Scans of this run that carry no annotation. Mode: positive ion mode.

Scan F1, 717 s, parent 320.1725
246.1453 (23), 214.8573 (33), 210.8960 (21), 202.9074 (41), 184.8966 (20), 182.9076 (34), 137.0557 (23), 136.0749 (26), 101.0504 (34), 100.0494 (100)

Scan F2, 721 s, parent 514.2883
385.4470 (6), 358.2736 (14), 356.0774 (6), 350.7507 (6), 285.1291 (24), 236.0981 (13), 215.8574 (16), 163.0777 (14), 101.0667 (22), 100.0436 (100)

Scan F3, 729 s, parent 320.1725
308.1279 (28), 202.9059 (48), 198.9042 (59), 183.8998 (28), 168.8957 (19), 160.0718 (24), 123.0508 (100), 107.0491 (29), 101.0531 (25), 100.0536 (22)

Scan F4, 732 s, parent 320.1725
231.0335 (13), 221.7691 (34), 220.9178 (9), 208.9776 (38), 203.0535 (7), 202.9031 (74), 200.1276 (16), 134.9773 (9), 100.1270 (10), 100.0464 (100)

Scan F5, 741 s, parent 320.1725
202.9085 (22), 198.8832 (22), 182.9134 (31), 176.9525 (26), 113.0397 (48), 112.1176 (12), 103.9625 (35), 103.0226 (49), 101.0503 (15), 100.0505 (100)

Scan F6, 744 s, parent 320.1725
220.9230 (43), 198.9218 (37), 198.0975 (12), 182.8956 (26), 156.8839 (14), 126.0648 (37), 125.0572 (92), 101.0590 (20), 100.9901 (7), 100.0481 (100)

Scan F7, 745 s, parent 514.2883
465.2528 (13), 367.3914 (13), 299.8792 (17), 284.8569 (34), 239.1516 (15), 223.8287 (11), 129.1044 (20), 117.0532 (27), 115.1057 (10), 100.0495 (100)

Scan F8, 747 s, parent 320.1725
204.9773 (16), 198.9896 (13), 183.9089 (17), 160.9062 (26), 160.0436 (22), 158.8770 (14), 156.9173 (26), 133.0253 (31), 124.9665 (28), 100.0482 (100)

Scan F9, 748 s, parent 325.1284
288.1866 (6), 222.9119 (42), 220.9267 (66), 210.9245 (33), 203.0305 (6), 202.9104 (100), 194.8808 (25), 165.0519 (29), 135.8656 (32), 114.0955 (7)

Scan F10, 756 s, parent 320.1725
208.8975 (11), 202.9022 (26), 182.9252 (20), 180.9788 (10), 173.0917 (17), 141.0577 (7), 125.0491 (8), 118.0835 (35), 106.9447 (7), 100.0454 (100)

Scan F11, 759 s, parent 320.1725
276.8320 (28), 262.1216 (20), 225.8343 (18), 202.9114 (47), 130.0724 (46), 127.9093 (16), 110.0582 (20), 103.9527 (23), 101.0513 (54), 100.0465 (100)

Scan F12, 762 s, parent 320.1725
220.9326 (14), 202.9066 (80), 171.0946 (9), 171.0627 (12), 140.9884 (15), 112.1171 (13), 105.0692 (33), 105.0096 (24), 100.1283 (9), 100.0495 (100)

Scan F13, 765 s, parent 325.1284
308.6937 (5), 248.8782 (5), 220.9067 (7), 202.9097 (100), 200.9251 (24), 195.1494 (8), 195.1190 (19), 136.0353 (19), 132.9770 (10), 129.0691 (29)

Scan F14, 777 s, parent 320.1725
216.0401 (16), 202.8997 (34), 160.9575 (25), 158.0298 (22), 131.0965 (17), 118.9002 (16), 118.0577 (16), 116.9389 (12), 116.9160 (17), 100.0487 (100)

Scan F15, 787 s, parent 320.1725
260.8461 (14), 202.9021 (21), 198.9232 (12), 184.8957 (8), 159.0061 (9), 122.9480 (18), 113.9503 (26), 101.0604 (19), 100.9116 (26), 100.0474 (100)

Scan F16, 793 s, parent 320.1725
229.0886 (18), 228.8806 (23), 220.9803 (8), 220.9098 (30), 198.9295 (15), 163.8314 (32), 129.9133 (11), 125.0915 (16), 125.0641 (32), 100.0505 (100)

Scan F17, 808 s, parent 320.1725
219.1574 (11), 203.0191 (4), 202.9089 (100), 198.9317 (8), 192.0466 (5), 160.9575 (17), 138.8194 (3), 133.9460 (5), 128.0558 (17), 100.0484 (42)

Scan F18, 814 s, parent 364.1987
262.8698 (30), 228.8728 (17), 223.0489 (44), 216.9218 (41), 214.8580 (18), 182.9037 (7), 172.8975 (10), 109.0993 (12), 108.0375 (100), 100.0406 (29)

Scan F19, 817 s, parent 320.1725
232.0527 (21), 216.9125 (16), 202.9081 (100), 190.9756 (49), 184.8896 (18), 152.9009 (55), 140.9594 (22), 123.0786 (8), 101.0611 (22), 100.0482 (31)

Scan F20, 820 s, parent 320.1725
256.8285 (19), 220.9245 (20), 217.0503 (15), 202.9019 (35), 198.9329 (23), 184.8946 (22), 155.9720 (17), 113.9397 (9), 101.0587 (11), 100.0464 (100)

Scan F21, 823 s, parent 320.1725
214.8643 (7), 202.9098 (18), 170.9752 (11), 144.0161 (13), 141.9632 (6), 134.8854 (6), 126.0659 (7), 125.0594 (6), 101.0480 (5), 100.0482 (100)

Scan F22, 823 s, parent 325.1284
297.1299 (7), 296.9255 (100), 226.9023 (13), 209.0303 (11), 160.9606 (7), 147.0434 (15), 144.9428 (8), 133.0602 (14), 132.9040 (9), 125.0238 (9)

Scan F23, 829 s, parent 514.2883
404.9006 (7), 325.1278 (12), 318.8322 (14), 312.1773 (42), 259.8896 (5), 253.1417 (38), 238.8354 (17), 147.8096 (5), 136.1803 (5), 100.0464 (100)

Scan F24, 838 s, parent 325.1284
220.9748 (12), 220.9269 (24), 209.8596 (20), 202.9727 (15), 202.9112 (100), 195.0738 (52), 188.9018 (38), 157.9914 (18), 152.8991 (38), 124.9915 (63)

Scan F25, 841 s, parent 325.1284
220.9178 (31), 202.9068 (29), 176.9607 (40), 160.8918 (59), 152.9620 (24), 124.0455 (65), 116.9991 (45), 112.9723 (21), 111.9745 (100), 100.9285 (34)

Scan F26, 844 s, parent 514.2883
405.0662 (14), 361.7909 (19), 329.8451 (24), 289.0352 (20), 199.1432 (51), 185.1281 (25), 157.0917 (35), 126.0181 (100), 101.0574 (46), 100.0487 (75)

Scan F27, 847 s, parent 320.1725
262.8837 (23), 203.0020 (6), 202.8999 (62), 198.9327 (12), 190.9445 (25), 184.8963 (12), 130.9250 (16), 121.9545 (24), 107.0906 (6), 100.0487 (100)

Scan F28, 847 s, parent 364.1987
232.8679 (69), 230.8770 (17), 214.9050 (14), 214.8619 (40), 202.8969 (17), 196.8867 (17), 136.0601 (28), 125.0543 (17), 116.0351 (31), 100.0421 (100)

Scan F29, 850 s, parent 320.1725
256.8285 (12), 235.1434 (27), 220.9117 (10), 202.9071 (100), 178.1010 (72), 155.0698 (12), 125.0621 (20), 122.9476 (11), 100.9278 (21), 100.0473 (82)

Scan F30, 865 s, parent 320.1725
202.9065 (56), 198.9343 (100), 151.0191 (19), 150.9623 (14), 140.9606 (13), 133.0656 (34), 126.9977 (23), 118.9191 (14), 112.9676 (12), 100.0477 (66)

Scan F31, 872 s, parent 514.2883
360.8162 (23), 355.0503 (15), 347.7953 (11), 319.2426 (6), 298.1354 (15), 242.8715 (7), 203.1123 (40), 129.1614 (6), 117.0492 (15), 100.0491 (100)

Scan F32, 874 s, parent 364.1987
282.9205 (27), 250.8847 (14), 234.0361 (25), 232.8703 (29), 220.9200 (48), 214.8543 (15), 141.1029 (11), 109.0491 (100), 107.9750 (15), 103.0564 (12)

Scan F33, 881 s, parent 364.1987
286.7951 (17), 239.1384 (17), 212.8634 (23), 169.0026 (28), 168.8555 (16), 156.0990 (36), 136.0613 (100), 123.0820 (30), 119.0679 (21), 100.0456 (34)

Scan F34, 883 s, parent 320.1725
249.1402 (21), 202.9192 (16), 173.8895 (25), 172.9193 (42), 140.9522 (16), 117.0764 (12), 114.9107 (12), 109.9884 (11), 101.0594 (14), 100.0459 (100)

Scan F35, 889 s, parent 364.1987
237.0929 (11), 232.8955 (20), 209.0628 (9), 204.8805 (6), 198.8926 (12), 191.0343 (9), 172.8647 (23), 141.1010 (40), 123.0511 (100), 108.9770 (7)

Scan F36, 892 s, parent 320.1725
228.8882 (9), 202.9084 (100), 180.9689 (16), 152.9753 (14), 152.9412 (30), 136.9287 (13), 132.9169 (9), 124.1173 (8), 124.0840 (18), 100.0486 (84)

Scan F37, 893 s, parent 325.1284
300.8142 (20), 212.8847 (49), 204.9054 (17), 202.9081 (100), 192.8961 (23), 192.8707 (37), 180.8737 (19), 176.8825 (23), 155.9811 (20), 121.0567 (21)

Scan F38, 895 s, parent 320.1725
221.1044 (6), 202.0081 (5), 198.9420 (35), 184.9241 (15), 165.0731 (11), 156.9444 (36), 152.0686 (8), 126.0638 (31), 116.9777 (11), 100.0492 (100)

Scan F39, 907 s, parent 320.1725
274.8372 (25), 228.9769 (31), 208.0903 (20), 202.9082 (100), 141.0890 (25), 129.0422 (19), 129.0091 (46), 116.0588 (23), 100.9816 (26), 100.0499 (62)

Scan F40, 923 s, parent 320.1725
263.7148 (13), 210.8977 (11), 202.9123 (37), 198.9369 (13), 144.9921 (11), 130.0873 (8), 121.0665 (12), 101.0528 (35), 100.9921 (48), 100.0499 (100)

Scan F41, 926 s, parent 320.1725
286.8831 (13), 286.8540 (20), 202.9005 (31), 184.8913 (28), 174.8752 (25), 126.0658 (29), 125.0623 (43), 125.0173 (25), 101.0491 (15), 100.0485 (100)

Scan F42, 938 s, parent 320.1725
239.0751 (5), 212.8825 (18), 202.9112 (45), 201.1004 (5), 200.9230 (41), 156.8993 (28), 145.0193 (44), 136.9271 (44), 101.0530 (34), 100.0506 (100)

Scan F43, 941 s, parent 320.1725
235.1243 (21), 206.8208 (9), 163.0808 (16), 144.9162 (25), 114.9232 (17), 111.0747 (43), 107.0492 (9), 103.9802 (10), 101.0459 (17), 100.0528 (100)

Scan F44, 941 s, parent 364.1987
329.8841 (24), 329.6805 (100), 274.8939 (10), 233.0898 (7), 202.9757 (13), 202.9118 (8), 190.9337 (11), 145.0109 (13), 136.0576 (19), 100.0446 (19)

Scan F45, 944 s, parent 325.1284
228.8664 (42), 205.0072 (24), 202.9087 (20), 189.8698 (26), 166.9487 (40), 165.9121 (100), 127.0703 (28), 126.8725 (29), 111.0771 (20), 107.0445 (22)

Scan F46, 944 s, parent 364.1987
317.3131 (7), 220.9320 (10), 206.8905 (20), 136.9319 (40), 136.1425 (5), 136.0572 (100), 100.0402 (38)

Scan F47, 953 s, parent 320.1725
231.8681 (18), 202.9979 (10), 202.9049 (50), 178.8713 (10), 141.9144 (7), 136.8944 (15), 125.0560 (16), 109.1029 (11), 101.0540 (72), 100.0499 (100)

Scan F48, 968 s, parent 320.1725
291.8485 (9), 217.8739 (9), 217.0418 (15), 190.8486 (12), 186.9053 (19), 171.0631 (40), 156.0142 (21), 143.0285 (28), 122.0897 (10), 100.0473 (100)

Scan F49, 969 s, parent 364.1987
310.1996 (82), 303.1512 (100), 246.1424 (83), 226.0641 (27), 220.9214 (57), 218.8914 (24), 214.8629 (23), 181.9385 (57), 160.9083 (53), 100.0527 (26)

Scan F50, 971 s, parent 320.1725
277.1393 (11), 202.9062 (51), 200.9320 (11), 160.9821 (34), 142.9697 (8), 131.0672 (19), 128.8718 (25), 122.9395 (19), 115.1312 (8), 100.0471 (100)

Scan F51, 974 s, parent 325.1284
233.1570 (25), 232.1300 (42), 218.8948 (11), 186.9055 (100), 184.9009 (43), 160.9423 (34), 148.9116 (20), 147.0798 (68), 145.0043 (34), 138.9185 (47)

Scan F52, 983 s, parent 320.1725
202.9129 (7), 201.9445 (7), 198.9095 (14), 197.1340 (10), 174.9278 (9), 123.0731 (8), 119.0449 (8), 116.9932 (9), 109.0381 (13), 100.0480 (100)

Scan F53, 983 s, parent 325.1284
235.1047 (10), 220.9145 (15), 206.8306 (12), 202.9064 (100), 184.8989 (14), 150.9571 (9), 148.9028 (17), 140.9222 (46), 135.0919 (26), 109.0677 (12)

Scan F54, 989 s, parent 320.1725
202.9108 (100), 198.9224 (27), 186.9059 (26), 144.9143 (25), 140.9087 (22), 123.0550 (32), 120.9488 (20), 102.0493 (54), 101.0575 (26), 100.0471 (68)

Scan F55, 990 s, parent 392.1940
281.9962 (38), 274.9336 (100), 263.1826 (42), 209.1304 (36), 151.1087 (60), 151.0012 (34), 137.0622 (49), 136.0619 (63), 135.0673 (35), 101.0455 (47)

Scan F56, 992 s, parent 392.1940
362.8134 (37), 293.8453 (32), 234.8980 (23), 232.9992 (33), 224.8514 (33), 223.8862 (34), 150.9076 (21), 136.0642 (33), 122.9831 (27), 100.0478 (100)

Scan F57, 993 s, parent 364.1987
302.8747 (24), 274.8301 (100), 230.9108 (19), 221.1049 (61), 220.8692 (60), 202.8418 (43), 190.8317 (40), 159.8686 (43), 138.0147 (42), 109.9671 (66)

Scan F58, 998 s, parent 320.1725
206.9038 (14), 202.9979 (10), 202.9131 (75), 158.9330 (6), 152.9036 (10), 147.0850 (24), 125.0597 (38), 123.0595 (65), 107.0687 (8), 100.0469 (100)

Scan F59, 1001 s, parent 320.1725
220.9145 (34), 202.9110 (59), 158.8615 (29), 140.9522 (22), 136.9259 (32), 132.9602 (26), 125.9962 (40), 105.0691 (19), 103.0491 (29), 100.0486 (100)

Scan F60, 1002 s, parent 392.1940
316.8440 (14), 275.8379 (20), 274.8911 (29), 234.8351 (48), 220.9086 (18), 202.9095 (28), 176.0665 (19), 136.0622 (100), 104.8970 (16), 100.0514 (35)

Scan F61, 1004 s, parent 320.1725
220.9212 (47), 202.9141 (97), 196.9757 (22), 171.0630 (26), 144.0814 (47), 126.0731 (30), 125.0622 (44), 123.0803 (26), 112.9640 (37), 100.0465 (100)

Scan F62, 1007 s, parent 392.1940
198.8815 (50), 188.9135 (48), 160.8814 (41), 155.0103 (19), 141.9200 (57), 139.0787 (21), 136.0628 (21), 120.0505 (37), 108.0419 (54), 100.0463 (100)

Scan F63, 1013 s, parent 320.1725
202.9164 (33), 184.9035 (28), 176.8556 (23), 164.8984 (40), 158.0331 (43), 114.9703 (33), 113.8669 (22), 100.9339 (19), 100.0903 (16), 100.0494 (100)

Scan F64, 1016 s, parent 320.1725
214.8537 (33), 214.8231 (34), 202.9077 (74), 188.0383 (52), 159.8917 (43), 150.9062 (57), 129.0694 (18), 125.0584 (38), 113.9382 (40), 100.0486 (100)

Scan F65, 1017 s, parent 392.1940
363.1776 (9), 273.8513 (15), 270.8258 (27), 227.0654 (18), 152.8692 (9), 137.0600 (43), 129.0927 (14), 129.0673 (17), 129.0222 (9), 100.0472 (100)

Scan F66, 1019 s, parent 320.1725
248.9991 (22), 244.8977 (31), 203.1610 (21), 202.8983 (60), 200.9356 (35), 198.9248 (18), 147.9538 (38), 125.0583 (42), 124.8865 (18), 100.0484 (100)

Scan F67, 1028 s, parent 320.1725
220.9227 (50), 211.2526 (9), 203.1577 (10), 202.9075 (85), 198.8924 (8), 142.9746 (26), 125.0586 (21), 101.0531 (14), 100.1116 (13), 100.0463 (100)

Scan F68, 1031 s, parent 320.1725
202.9054 (50), 202.0743 (14), 192.9178 (15), 180.9140 (11), 147.1086 (10), 144.9217 (13), 130.8997 (14), 125.0585 (8), 101.0542 (20), 100.0482 (100)

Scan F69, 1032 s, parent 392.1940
294.8467 (31), 285.7985 (20), 275.0424 (21), 274.8363 (32), 226.9109 (21), 215.8611 (19), 160.9639 (20), 136.0473 (44), 118.0867 (44), 100.0483 (100)

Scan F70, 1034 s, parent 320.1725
256.8303 (21), 220.9111 (40), 197.9438 (20), 184.8920 (8), 183.0132 (20), 146.8660 (11), 142.0763 (20), 121.9567 (14), 121.0706 (40), 100.0493 (100)

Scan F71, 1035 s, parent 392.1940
381.8986 (33), 272.2249 (16), 232.8734 (22), 187.9332 (21), 161.0539 (28), 144.0913 (32), 135.0462 (73), 106.0802 (34), 101.0496 (62), 100.0462 (100)

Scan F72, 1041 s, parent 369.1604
262.8651 (15), 220.9242 (100), 215.8735 (11), 193.0124 (11), 178.9185 (22), 172.9408 (14), 156.8919 (14), 135.0873 (14), 109.1051 (35), 109.0701 (13)

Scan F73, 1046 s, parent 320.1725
241.0754 (5), 202.9061 (25), 198.9447 (10), 150.8523 (8), 144.9810 (6), 144.9133 (13), 140.9500 (8), 109.9841 (10), 109.0736 (12), 100.0457 (100)

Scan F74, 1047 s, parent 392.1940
294.8379 (16), 292.8224 (18), 258.8680 (18), 233.9363 (17), 183.1219 (15), 144.9924 (21), 140.0681 (20), 107.0522 (20), 101.0513 (35), 100.0446 (100)

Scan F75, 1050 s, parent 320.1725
202.9115 (46), 200.8956 (30), 189.9092 (19), 182.9103 (100), 162.9052 (29), 146.9821 (40), 114.9369 (23), 113.0584 (28), 110.0539 (33), 100.0493 (70)

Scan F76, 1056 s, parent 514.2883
330.7864 (15), 276.8523 (8), 276.7950 (15), 184.0890 (8), 184.0535 (21), 133.1085 (12), 124.1148 (9), 117.0562 (100), 105.0714 (15), 100.0455 (30)

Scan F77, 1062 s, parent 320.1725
286.7876 (100), 242.0387 (34), 202.8472 (38), 200.8727 (19), 198.9322 (32), 197.0933 (37), 184.9027 (38), 110.0090 (56), 101.9523 (40), 100.0370 (24)

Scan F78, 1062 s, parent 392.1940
320.9542 (32), 269.8500 (24), 253.8360 (30), 192.8388 (32), 165.9868 (37), 136.0579 (37), 123.0798 (35), 119.0556 (25), 102.0489 (99), 100.0479 (100)

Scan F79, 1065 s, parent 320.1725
224.8727 (37), 216.8929 (42), 204.1081 (24), 202.9114 (42), 184.9055 (17), 159.0810 (37), 125.0646 (46), 115.0502 (43), 113.0605 (65), 100.0497 (100)

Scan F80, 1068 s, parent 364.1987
280.8848 (25), 262.8898 (26), 249.0464 (39), 247.2554 (31), 225.1152 (53), 209.8702 (28), 186.9833 (100), 149.0954 (40), 148.9742 (36), 144.9353 (27)

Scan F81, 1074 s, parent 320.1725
239.0905 (15), 202.9090 (48), 182.9124 (51), 180.9199 (14), 172.8629 (34), 144.0332 (34), 131.0896 (24), 110.9739 (32), 101.0505 (36), 100.0474 (100)

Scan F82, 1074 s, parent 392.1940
254.8392 (90), 253.8779 (35), 174.9806 (23), 160.0776 (23), 146.0376 (36), 136.9156 (66), 136.0650 (46), 115.0704 (34), 101.0478 (34), 100.0531 (100)

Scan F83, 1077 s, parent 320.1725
202.9000 (5), 189.7923 (5), 163.0859 (3), 158.1026 (21), 141.0549 (12), 136.9599 (6), 136.9198 (29), 125.0589 (15), 105.0209 (4), 100.0467 (100)

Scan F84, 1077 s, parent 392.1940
220.0921 (12), 218.8682 (20), 214.8556 (21), 199.1994 (11), 155.0816 (18), 155.0469 (19), 113.9019 (21), 109.0511 (23), 102.0206 (18), 100.0458 (100)

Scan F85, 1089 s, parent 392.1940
252.8390 (9), 216.8926 (21), 185.8690 (14), 157.1035 (32), 147.9538 (16), 136.0645 (15), 107.0894 (23), 101.0564 (9), 100.1239 (9), 100.0471 (100)

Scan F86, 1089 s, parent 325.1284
220.9184 (14), 202.9752 (7), 202.9096 (100), 171.0748 (11), 160.9089 (7), 146.0896 (27), 140.9621 (22), 136.0549 (24), 130.9210 (7), 128.8695 (19)

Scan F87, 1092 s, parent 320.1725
202.9085 (43), 177.0482 (37), 174.0095 (6), 159.9033 (12), 130.9966 (22), 129.0135 (6), 124.1062 (9), 120.9462 (10), 116.9400 (7), 100.0477 (100)

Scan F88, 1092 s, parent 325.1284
220.9275 (15), 189.2339 (11), 188.9068 (11), 184.9224 (16), 164.8777 (14), 160.9671 (29), 145.0680 (9), 134.9606 (13), 128.8719 (11), 107.0459 (100)

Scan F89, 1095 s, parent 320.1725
220.9481 (6), 220.9269 (6), 190.0373 (6), 157.9589 (21), 134.8922 (29), 115.0683 (13), 102.9942 (10), 101.0501 (10), 100.0479 (100), 100.0181 (6)

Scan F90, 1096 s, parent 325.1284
248.1408 (34), 220.9157 (29), 215.8659 (39), 214.8707 (28), 199.8696 (60), 146.1029 (100), 145.9183 (46), 136.1054 (27), 136.0798 (34), 105.0699 (81)

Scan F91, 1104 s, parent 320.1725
224.9372 (20), 220.9159 (48), 202.9122 (25), 149.9760 (32), 140.9610 (18), 128.9439 (17), 125.0584 (41), 120.9900 (45), 113.0234 (18), 100.0480 (100)

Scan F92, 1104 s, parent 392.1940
260.8991 (10), 220.9209 (21), 216.8978 (22), 206.1019 (8), 174.8734 (8), 155.0202 (9), 136.9299 (17), 136.0650 (10), 119.0581 (13), 100.0480 (100)

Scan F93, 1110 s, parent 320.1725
202.9059 (63), 198.9245 (9), 140.9639 (7), 132.9167 (21), 125.0594 (54), 114.9481 (24), 107.0790 (7), 107.0076 (11), 101.0494 (13), 100.0477 (100)

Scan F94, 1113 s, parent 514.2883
318.1615 (21), 270.9844 (44), 209.1338 (100), 181.0982 (31), 159.1211 (26), 157.0687 (22), 149.1234 (22), 149.0993 (28), 145.0991 (32), 140.0387 (28)

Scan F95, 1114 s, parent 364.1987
232.8750 (78), 231.8698 (35), 227.0473 (52), 214.8499 (100), 198.9295 (43), 183.0725 (39), 147.0502 (68), 127.0716 (30), 112.0900 (29), 100.0474 (84)

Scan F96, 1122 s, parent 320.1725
306.0580 (9), 306.0330 (11), 229.1045 (11), 202.9106 (44), 159.0399 (14), 157.0674 (24), 140.9123 (46), 131.0941 (21), 100.8822 (9), 100.0487 (100)

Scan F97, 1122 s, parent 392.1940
324.3051 (5), 278.9994 (6), 276.1050 (5), 270.8012 (24), 238.9940 (7), 190.0048 (28), 109.0902 (5), 101.1287 (20), 101.0455 (29), 100.0482 (100)

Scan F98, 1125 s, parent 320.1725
225.9227 (43), 187.8404 (100), 185.1302 (9), 140.9518 (44), 134.1013 (15), 123.0834 (11), 103.0358 (13), 102.9213 (10), 100.8527 (7), 100.0491 (68)

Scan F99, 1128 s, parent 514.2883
253.1959 (47), 236.1648 (18), 209.1347 (20), 140.0716 (38), 135.1133 (19), 129.0693 (17), 107.0848 (15), 105.0710 (100), 103.0338 (44), 101.0508 (38)

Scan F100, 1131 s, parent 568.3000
464.8892 (7), 415.1500 (9), 385.1665 (30), 381.1241 (20), 297.0913 (23), 251.1756 (10), 245.0669 (13), 215.0999 (12), 141.0612 (13), 100.0490 (100)

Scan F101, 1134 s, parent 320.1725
215.0902 (29), 202.9499 (11), 202.9076 (49), 164.0812 (29), 153.0503 (35), 125.0614 (21), 118.0827 (36), 113.9740 (11), 105.0742 (23), 100.0499 (100)

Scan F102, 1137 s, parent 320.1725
202.9048 (20), 167.0693 (29), 152.9001 (15), 144.0799 (22), 127.9098 (28), 121.0318 (13), 116.9511 (33), 101.0763 (17), 101.0461 (100), 100.0500 (85)

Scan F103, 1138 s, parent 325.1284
248.9488 (22), 220.8823 (51), 202.9048 (100), 176.9234 (35), 162.9982 (28), 162.9075 (34), 162.8274 (44), 154.0868 (37), 128.0635 (22), 121.8934 (38)

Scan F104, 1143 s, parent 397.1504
340.1235 (30), 323.1318 (40), 322.8545 (40), 290.8731 (44), 251.7834 (32), 188.9917 (31), 163.0662 (99), 140.0697 (100), 139.0905 (45), 101.0251 (80)

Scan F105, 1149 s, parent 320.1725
224.1189 (4), 202.9076 (8), 186.8801 (8), 170.8925 (18), 142.9451 (18), 140.9102 (29), 125.0647 (9), 122.9779 (5), 102.9783 (7), 100.0481 (100)

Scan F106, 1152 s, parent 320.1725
292.1724 (21), 202.9108 (61), 199.9330 (35), 174.9314 (16), 154.0092 (20), 125.0565 (26), 123.1180 (24), 114.8822 (9), 100.9278 (25), 100.0471 (100)

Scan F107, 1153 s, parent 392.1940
248.0182 (14), 220.8919 (25), 214.8634 (11), 202.9134 (16), 196.9789 (26), 180.0981 (10), 177.0291 (11), 172.8654 (18), 130.0824 (10), 100.0479 (100)

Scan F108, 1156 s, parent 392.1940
271.9414 (41), 222.9111 (23), 220.9147 (31), 209.0735 (20), 190.0278 (17), 189.0751 (100), 138.1050 (14), 131.0495 (20), 108.0375 (13), 100.0477 (84)

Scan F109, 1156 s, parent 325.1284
242.8964 (21), 220.9233 (83), 202.9046 (100), 172.8627 (32), 157.0950 (62), 140.0454 (79), 123.1182 (51), 123.0425 (17), 121.1001 (52), 110.9776 (51)

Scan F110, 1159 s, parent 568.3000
497.2929 (13), 492.0126 (14), 447.7111 (12), 404.1208 (18), 398.7456 (13), 340.0483 (13), 132.0740 (20), 131.0879 (44), 117.0533 (35), 100.0455 (100)

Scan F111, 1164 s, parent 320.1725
256.8287 (9), 214.1258 (10), 202.9103 (20), 200.9239 (9), 182.9163 (28), 140.9550 (7), 128.9462 (13), 118.9169 (12), 100.9335 (10), 100.0464 (100)

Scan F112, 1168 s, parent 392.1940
228.0767 (22), 176.0773 (13), 168.8391 (14), 150.0270 (41), 141.0651 (25), 138.0500 (45), 136.0648 (21), 131.0635 (11), 129.8892 (18), 100.0484 (100)

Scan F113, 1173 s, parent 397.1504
320.8732 (18), 289.2929 (6), 289.0833 (42), 285.1177 (100), 280.8988 (15), 222.8737 (15), 180.8904 (18), 180.8659 (29), 169.0455 (9), 153.1478 (6)

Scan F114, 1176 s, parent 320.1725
256.8245 (22), 224.0798 (5), 193.8708 (8), 184.8909 (21), 169.1133 (5), 168.0011 (17), 158.0350 (5), 121.1047 (9), 101.0568 (5), 100.0481 (100)

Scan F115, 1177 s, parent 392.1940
245.0363 (66), 227.1338 (25), 143.9132 (38), 140.0651 (36), 129.0692 (40), 118.0687 (43), 106.0686 (72), 101.0573 (50), 101.0227 (48), 100.0474 (100)

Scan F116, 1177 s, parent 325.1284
224.9467 (6), 202.9260 (10), 198.8922 (11), 192.8827 (11), 188.9049 (52), 182.0905 (84), 151.1137 (12), 121.1259 (10), 120.9540 (100), 105.0712 (55)

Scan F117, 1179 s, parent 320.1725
266.8805 (18), 202.9093 (26), 191.0869 (13), 158.9711 (13), 152.1136 (40), 140.9600 (14), 130.0287 (33), 125.0610 (16), 124.9419 (15), 100.0473 (100)

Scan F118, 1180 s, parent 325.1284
273.1701 (8), 273.0971 (100), 202.9091 (11), 195.0724 (7), 184.9142 (8), 176.8796 (18), 176.1236 (21), 156.0714 (7), 129.0696 (13), 114.0137 (6)

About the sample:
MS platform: 6530 QTOF
Sample: run type: blank
Study: sildenafil 5 species in vitro 4 hours data.
MassIVE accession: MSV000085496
